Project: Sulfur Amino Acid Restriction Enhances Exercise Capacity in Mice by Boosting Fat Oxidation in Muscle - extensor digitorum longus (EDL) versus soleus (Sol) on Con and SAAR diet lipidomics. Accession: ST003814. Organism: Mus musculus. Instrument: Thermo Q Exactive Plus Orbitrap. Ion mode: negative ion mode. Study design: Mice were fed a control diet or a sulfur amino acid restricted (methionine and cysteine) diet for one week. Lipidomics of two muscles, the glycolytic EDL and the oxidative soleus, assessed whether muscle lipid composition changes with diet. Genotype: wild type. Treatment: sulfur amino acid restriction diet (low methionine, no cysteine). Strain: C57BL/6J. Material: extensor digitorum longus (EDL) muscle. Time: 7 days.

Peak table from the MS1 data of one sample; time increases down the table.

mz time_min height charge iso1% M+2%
531.405 13.34 1.2e5 - - -
955.845 13.34 1.1e5 - - -
315.145 13.34 9.1e4 - - -
531.463 13.34 8.2e4 - - -
712.493 13.36 7.2e5 1 38 12
619.568 13.36 6.9e5 1 43 -
667.600 13.36 5.8e5 1 40 -
643.556 13.36 3.0e5 1 54 32
565.521 13.36 1.2e5 - - -
537.489 13.36 9.4e4 - - -
647.598 13.36 8.4e4 - - -
775.619 13.38 2.6e5 - - -
749.533 13.38 2.4e5 - - -
887.715 13.38 1.4e5 - - -
297.047 13.38 1.0e5 - - -
481.426 13.38 9.8e4 - - -
890.420 13.38 9.2e4 - - -
283.118 13.38 8.1e4 - - -
864.533 13.41 6.0e5 1 53 41
223.028 13.41 5.0e5 - - -
521.494 13.41 2.1e5 1 47 -
535.437 13.41 2.1e5 - - -
239.060 13.41 1.6e5 - - -
891.549 13.41 1.5e5 1 73 -
612.521 13.41 1.5e5 - - -
611.453 13.41 1.5e5 - - -
585.502 13.41 1.4e5 - - -
313.079 13.41 1.3e5 - - -
593.515 13.41 1.2e5 - - -
817.631 13.41 9.6e4 - - -
874.564 13.43 4.4e5 1 41 -
615.443 13.43 1.8e5 - - -
565.556 13.43 1.7e5 1 46 -
815.648 13.43 1.3e5 - - -
816.528 13.43 1.2e5 - - -
207.139 13.43 1.1e5 - - -
295.228 13.43 9.9e4 - - -
459.347 13.43 8.1e4 - - -
522.359 13.45 4.2e5 1 44 -
601.427 13.45 1.9e5 1 46 -
803.615 13.45 1.8e5 1 68 -
580.134 13.45 8.9e4 - - -
705.640 13.45 8.7e4 - - -
639.443 13.48 3.8e5 - - -
789.834 13.48 2.9e5 - - -
662.477 13.48 2.5e5 1 65 -
721.644 13.48 1.9e5 1 42 -
578.136 13.48 1.9e5 - - -
698.308 13.48 1.7e5 - - -
438.078 13.48 1.6e5 - - -
789.636 13.48 1.4e5 - - -
492.324 13.48 1.4e5 - - -
766.615 13.48 1.0e5 - - -
580.396 13.48 9.8e4 - - -
750.306 13.48 9.7e4 - - -
751.646 13.48 9.1e4 - - -
679.589 13.48 8.3e4 - - -
220.147 13.50 6.7e5 1 13 -
655.421 13.50 6.3e5 - - -
789.851 13.50 4.5e5 1 47 -
791.288 13.50 2.7e5 1 49 -
449.254 13.50 2.6e5 - - -
414.374 13.50 2.4e5 - - -
662.329 13.50 2.1e5 - - -
733.565 13.50 1.6e5 1 60 -
831.647 13.50 1.3e5 - - -
395.244 13.50 1.2e5 - - -
633.583 13.50 1.2e5 - - -
708.623 13.50 1.1e5 - - -
489.395 13.50 1.0e5 - - -
740.588 13.50 9.1e4 - - -
649.579 13.50 8.9e4 - - -
548.016 13.50 8.6e4 - - -
986.779 13.50 8.5e4 - - -
793.534 13.52 5.1e5 1 53 19
791.270 13.52 4.6e5 1 47 -
775.551 13.52 3.6e5 - - -
677.610 13.52 2.8e5 1 50 -
789.873 13.52 2.7e5 - - -
593.551 13.52 2.7e5 1 46 -
954.566 13.52 2.0e5 1 57 -
563.396 13.52 1.4e5 - - -
737.674 13.52 1.4e5 - - -
659.550 13.52 1.3e5 - - -
545.478 13.52 1.1e5 - - -
802.533 13.52 1.1e5 - - -
503.266 13.52 1.0e5 - - -
474.286 13.52 9.5e4 - - -
416.022 13.52 9.4e4 - - -
536.512 13.52 8.8e4 - - -
822.530 13.52 8.7e4 - - -
716.524 13.55 7.5e5 1 41 15
791.248 13.55 2.0e5 - - -
451.416 13.55 1.7e5 - - -
857.594 13.55 1.3e5 - - -
837.516 13.55 1.1e5 - - -
769.647 13.55 1.1e5 - - -
916.512 13.55 9.3e4 - - -
280.236 13.55 8.3e4 - - -
283.110 13.55 7.9e4 - - -
627.443 13.57 3.5e5 1 53 -
786.303 13.57 1.8e5 - - -
453.395 13.57 1.4e5 - - -
848.517 13.57 1.3e5 - - -
958.578 13.57 1.0e5 - - -
313.239 13.57 9.9e4 - - -
288.996 13.57 9.6e4 - - -
241.145 13.57 8.5e4 - - -
748.493 13.59 7.9e5 1 42 -
840.620 13.59 4.1e5 1 38 -
312.291 13.59 3.7e5 - - -
383.353 13.59 3.1e5 1 36 -
656.425 13.59 2.6e5 - - -
516.288 13.59 2.1e5 - - -
476.276 13.59 1.5e5 - - -
924.574 13.59 1.5e5 - - -
680.317 13.59 1.4e5 - - -
496.282 13.59 1.0e5 - - -
298.156 13.59 8.8e4 - - -
211.134 13.59 8.3e4 - - -
353.200 13.59 8.2e4 - - -
828.576 13.61 7.5e5 1 59 14
703.299 13.61 7.3e5 1 21 -
810.544 13.61 6.2e5 1 56 -
718.614 13.61 5.6e5 - - -
676.280 13.61 4.8e5 1 30 34
765.609 13.61 4.2e5 - - -
718.483 13.61 3.3e5 1 49 -
410.315 13.61 3.2e5 - - -
640.304 13.61 2.2e5 - - -
700.918 13.61 2.1e5 - - -
752.579 13.61 1.5e5 - - -
298.943 13.61 1.3e5 - - -
833.553 13.61 1.3e5 - - -
805.611 13.61 1.1e5 - - -
213.186 13.61 1.0e5 - - -
850.515 13.61 1.0e5 - - -
254.221 13.61 1.0e5 - - -
763.271 13.61 9.0e4 - - -
243.160 13.61 8.2e4 - - -
563.541 13.64 5.4e5 1 44 -
733.602 13.64 2.9e5 1 41 -
707.620 13.64 1.9e5 - - -
880.606 13.64 1.3e5 - - -
661.506 13.64 1.1e5 - - -
966.762 13.64 9.4e4 - - -
804.576 13.64 8.6e4 - - -
709.432 13.66 5.3e5 1 51 16
407.389 13.66 5.3e5 1 29 -
757.647 13.66 5.0e5 1 53 -
914.591 13.66 3.5e5 1 60 23
284.260 13.66 2.8e5 - - -
439.379 13.66 2.6e5 1 36 -
734.311 13.66 2.3e5 1 39 -
426.338 13.66 1.5e5 - - -
788.216 13.66 1.3e5 - - -
519.442 13.66 1.2e5 - - -
710.012 13.66 1.2e5 - - -
507.324 13.68 2.9e5 - - -
832.548 13.68 2.9e5 - - -
649.615 13.68 2.7e5 1 48 -
785.827 13.68 1.3e5 - - -
949.588 13.68 8.7e4 - - -
465.358 13.71 1.1e5 - - -
748.549 13.71 1.0e5 - - -
299.187 13.71 9.1e4 - - -
872.581 13.73 3.5e5 1 56 -
532.380 13.73 2.8e5 - - -
768.498 13.73 2.8e5 1 50 -
715.494 13.73 2.2e5 1 66 -
509.294 13.73 1.6e5 - - -
559.437 13.73 1.5e5 - - -
326.270 13.73 1.3e5 - - -
755.651 13.73 1.3e5 - - -
735.650 13.73 1.2e5 - - -
243.124 13.73 8.8e4 - - -
679.592 13.73 8.3e4 - - -
393.374 13.73 8.1e4 - - -
522.359 13.75 6.6e5 1 39 -
679.625 13.75 4.2e5 1 49 -
579.536 13.75 3.3e5 - - -
899.580 13.75 2.1e5 - - -
215.093 13.75 1.6e5 - - -
446.327 13.75 1.6e5 - - -
894.584 13.75 1.6e5 - - -
880.569 13.75 1.3e5 - - -
801.565 13.75 1.2e5 - - -
216.273 13.75 1.1e5 - - -
747.648 13.75 9.0e4 - - -
281.176 13.75 9.0e4 - - -
762.635 13.78 5.7e5 - - -
709.647 13.78 4.4e5 1 56 -
967.882 13.78 3.0e5 1 76 -
971.625 13.78 2.7e5 1 64 -
763.681 13.78 1.4e5 - - -
771.626 13.78 1.4e5 - - -
801.672 13.78 1.4e5 - - -
637.541 13.78 1.1e5 - - -
493.462 13.78 9.6e4 - - -
867.550 13.80 5.1e5 1 67 -
789.637 13.80 4.4e5 1 64 24
983.875 13.80 4.0e5 1 58 -
955.844 13.80 3.8e5 1 67 -
939.850 13.80 3.4e5 1 68 -
750.510 13.80 2.6e5 - - -
467.447 13.80 1.7e5 - - -
701.584 13.80 1.6e5 1 67 -
587.394 13.80 1.6e5 - - -
821.645 13.80 9.1e4 - - -
744.499 13.82 6.4e5 - - -
395.389 13.82 5.5e5 - - -
773.641 13.82 5.1e5 - - -
802.562 13.82 4.3e5 1 46 -
792.533 13.82 3.9e5 - - -
607.566 13.82 3.5e5 1 54 -
593.442 13.82 2.8e5 - - -
902.592 13.82 2.5e5 1 59 -
786.303 13.82 2.2e5 - - -
801.637 13.82 1.6e5 - - -
481.463 13.82 1.4e5 - - -
249.150 13.82 1.3e5 - - -
292.025 13.82 1.3e5 - - -
769.669 13.82 1.2e5 - - -
663.969 13.82 1.1e5 - - -
635.562 13.82 9.2e4 - - -
397.368 13.82 8.9e4 - - -
820.553 13.82 8.1e4 - - -
826.562 13.85 4.5e5 1 50 -
341.270 13.85 3.5e5 - - -
800.525 13.85 1.9e5 - - -
648.601 13.85 1.3e5 - - -
659.598 13.85 1.2e5 - - -
553.484 13.85 1.1e5 - - -
731.346 13.85 8.5e4 - - -
779.676 13.85 8.2e4 - - -
775.620 13.87 5.4e5 1 49 -
766.539 13.87 4.0e5 1 56 -
787.657 13.87 3.8e5 1 55 -
898.577 13.87 3.6e5 - - -
719.654 13.87 1.7e5 - - -
777.696 13.87 1.2e5 - - -
751.510 13.87 1.1e5 - - -
981.859 13.87 9.5e4 - - -
409.572 13.87 9.5e4 - - -
819.709 13.87 8.3e4 - - -
922.578 13.89 5.7e5 1 50 27
687.311 13.89 3.7e5 - - -
745.502 13.89 3.1e5 - - -
705.642 13.89 1.8e5 - - -
396.393 13.89 1.7e5 - - -
337.236 13.89 1.6e5 - - -
437.342 13.89 1.5e5 - - -
691.626 13.89 1.3e5 - - -
793.693 13.89 1.2e5 - - -
758.951 13.89 1.2e5 - - -
565.519 13.89 7.9e4 - - -
425.364 13.91 4.8e5 1 37 -
936.553 13.91 3.8e5 1 76 62
503.371 13.91 3.5e5 - - -
700.903 13.91 3.2e5 1 28 -
489.356 13.91 3.2e5 - - -
489.376 13.91 3.0e5 - - -
824.559 13.91 2.7e5 1 51 -
693.640 13.91 2.4e5 1 53 -
533.385 13.91 2.1e5 - - -
449.255 13.91 1.5e5 - - -
806.535 13.91 1.5e5 - - -
819.549 13.91 1.3e5 - - -
700.731 13.91 1.2e5 - - -
227.129 13.91 1.1e5 - - -
696.498 13.91 1.1e5 - - -
283.192 13.91 9.8e4 - - -
545.478 13.91 9.6e4 - - -
567.499 13.91 9.6e4 - - -
845.663 13.91 7.9e4 - - -
997.867 13.94 6.8e5 1 66 38
830.569 13.94 4.6e5 1 46 -
742.539 13.94 4.1e5 - - -
692.324 13.94 4.0e5 1 32 -
787.621 13.94 3.1e5 1 66 -
513.489 13.94 3.0e5 1 36 -
665.610 13.94 2.8e5 1 42 -
647.597 13.94 2.5e5 - - -
702.616 13.94 2.4e5 - - -
497.359 13.94 2.3e5 - - -
717.571 13.94 2.2e5 - - -
777.631 13.94 2.1e5 1 50 -
752.581 13.94 1.7e5 - - -
231.087 13.94 1.4e5 - - -
768.541 13.94 1.3e5 - - -
815.651 13.94 1.2e5 - - -
754.272 13.94 1.2e5 - - -
671.584 13.94 1.2e5 - - -
467.410 13.94 1.1e5 - - -
893.563 13.94 9.4e4 - - -
551.504 13.94 9.0e4 - - -
754.667 13.96 4.2e5 1 51 -
577.556 13.96 4.0e5 - - -
421.405 13.96 3.4e5 - - -
597.328 13.96 3.1e5 1 51 -
728.649 13.96 2.7e5 1 59 33
793.628 13.96 2.7e5 1 57 -
752.275 13.96 2.4e5 - - -
972.593 13.96 2.3e5 1 75 -
777.528 13.96 1.8e5 - - -
831.648 13.96 1.6e5 - - -
453.395 13.96 1.6e5 - - -
439.358 13.96 1.4e5 - - -
848.543 13.96 1.3e5 - - -
720.658 13.96 1.2e5 - - -
706.643 13.96 1.2e5 - - -
445.369 13.96 1.1e5 - - -
808.386 13.96 1.1e5 - - -
646.485 13.96 9.1e4 - - -
740.588 13.96 8.9e4 - - -
223.028 13.98 8.1e5 - - -
991.491 13.98 2.4e5 1 64 -
327.233 13.98 2.4e5 - - -
853.580 13.98 2.3e5 - - -
309.101 13.98 2.0e5 - - -
664.964 13.98 1.9e5 1 58 -
716.299 13.98 1.8e5 - - -
815.561 13.98 1.8e5 - - -
663.629 13.98 1.8e5 - - -
815.338 13.98 1.6e5 - - -
749.670 13.98 1.6e5 - - -
224.028 13.98 1.3e5 - - -
659.549 13.98 1.2e5 - - -
769.571 13.98 1.1e5 - - -
774.561 13.98 1.0e5 - - -
204.904 13.98 1.0e5 - - -
756.555 13.98 8.3e4 - - -
766.516 14.01 6.0e5 - - -
533.421 14.01 5.6e5 - - -
732.498 14.01 3.9e5 1 54 -
239.060 14.01 2.8e5 - - -
865.775 14.01 2.3e5 - - -
594.510 14.01 1.7e5 - - -
862.430 14.01 1.5e5 - - -
940.390 14.01 1.3e5 - - -
675.629 14.01 1.0e5 - - -
686.570 14.01 1.0e5 - - -
916.604 14.03 6.4e5 1 53 17
763.202 14.03 5.1e5 1 48 -
709.431 14.03 5.0e5 1 45 -
825.503 14.03 4.2e5 1 41 -
601.428 14.03 3.5e5 1 38 -
745.408 14.03 3.2e5 1 52 -
757.611 14.03 2.6e5 - - -
578.559 14.03 2.0e5 - - -
844.549 14.03 1.9e5 - - -
869.561 14.03 1.8e5 - - -
995.784 14.03 1.5e5 - - -
726.672 14.03 1.1e5 - - -
788.902 14.03 1.0e5 - - -
770.569 14.03 1.0e5 - - -
202.903 14.03 9.4e4 - - -
759.960 14.03 8.1e4 - - -
948.594 14.05 6.4e5 1 59 -
501.416 14.05 3.5e5 1 33 -
825.635 14.05 2.6e5 1 50 -
870.603 14.05 2.4e5 - - -
940.608 14.05 1.3e5 - - -
949.767 14.05 1.1e5 - - -
847.486 14.05 9.9e4 - - -
476.276 14.08 8.0e5 1 19 -
496.282 14.08 6.0e5 1 33 -
871.622 14.08 5.8e5 1 62 -
748.328 14.08 5.6e5 1 33 -
615.441 14.08 4.3e5 - - -
765.570 14.08 2.6e5 1 22 60
888.620 14.08 2.2e5 - - -
593.588 14.08 2.1e5 1 56 -
465.431 14.08 1.9e5 - - -
536.295 14.08 1.9e5 - - -
439.379 14.08 1.7e5 - - -
540.271 14.08 1.6e5 - - -
534.424 14.08 1.6e5 - - -
841.624 14.08 1.6e5 - - -
556.301 14.08 1.4e5 - - -
699.733 14.10 5.1e5 1 33 -
720.496 14.10 4.2e5 1 55 -
456.087 14.10 4.2e5 1 26 -
561.525 14.10 3.2e5 1 46 -
700.933 14.10 2.8e5 - - -
683.594 14.10 2.5e5 - - -
682.285 14.10 2.2e5 - - -
896.540 14.10 1.7e5 - - -
637.470 14.10 1.5e5 - - -
952.583 14.10 1.4e5 - - -
659.597 14.10 9.7e4 - - -
229.969 14.10 9.5e4 - - -
766.617 14.10 9.1e4 - - -
456.269 14.12 1.9e5 - - -
773.520 14.12 1.2e5 - - -
588.477 14.12 1.1e5 - - -
742.982 14.12 1.0e5 - - -
581.514 14.12 9.0e4 - - -
870.569 14.12 8.5e4 - - -
623.570 14.12 7.9e4 - - -
